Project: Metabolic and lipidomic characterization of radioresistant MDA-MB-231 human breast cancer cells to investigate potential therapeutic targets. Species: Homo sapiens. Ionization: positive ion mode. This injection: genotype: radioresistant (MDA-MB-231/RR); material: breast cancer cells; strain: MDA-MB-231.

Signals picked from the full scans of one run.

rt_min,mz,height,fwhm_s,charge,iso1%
1.80,720.6,1.8e4,2,-,-
1.80,848.3,1.7e4,1,-,-
1.80,684.2,1.7e4,4,-,-
1.80,1043.3,1.7e4,3,-,-
1.80,731.5,1.7e4,2,-,-
1.80,719.5,1.7e4,5,-,-
1.80,829.5,1.7e4,3,-,-
1.80,831.3,1.7e4,4,-,-
1.80,1028.0,1.7e4,9,-,-
1.80,1038.0,1.6e4,2,-,-
1.80,706.8,1.6e4,5,-,-
1.80,780.5,1.6e4,2,-,-
1.80,742.2,1.6e4,6,-,-
1.80,814.8,3.2e4,2,1,80
1.80,785.6,2.9e4,3,-,-
1.80,817.5,2.9e4,2,-,-
1.80,833.6,2.8e4,2,-,-
1.80,782.8,2.8e4,5,-,-
1.80,611.1,2.7e4,2,-,-
1.80,896.5,2.6e4,9,-,-
1.80,623.4,2.5e4,4,-,-
1.80,617.2,2.4e4,2,1,53
1.80,809.4,2.3e4,2,-,-
1.80,1041.5,2.2e4,2,-,-
1.80,828.9,2.2e4,7,-,-
1.80,759.8,2.2e4,1,-,-
1.80,587.3,2.1e4,8,-,-
1.80,792.5,2.0e4,2,-,-
1.80,599.9,1.9e4,3,-,-
1.80,677.3,1.9e4,2,1,62
1.80,615.7,1.8e4,2,-,-
1.80,639.2,1.8e4,2,-,-
1.80,826.7,1.7e4,3,-,-
1.81,706.6,2.6e4,3,1,54
1.81,1037.3,2.6e4,3,-,-
1.81,775.7,2.5e4,5,-,-
1.81,748.6,2.5e4,3,-,-
1.81,1033.1,2.3e4,4,-,-
1.81,828.0,2.1e4,2,-,-
1.81,1083.7,2.0e4,2,-,-
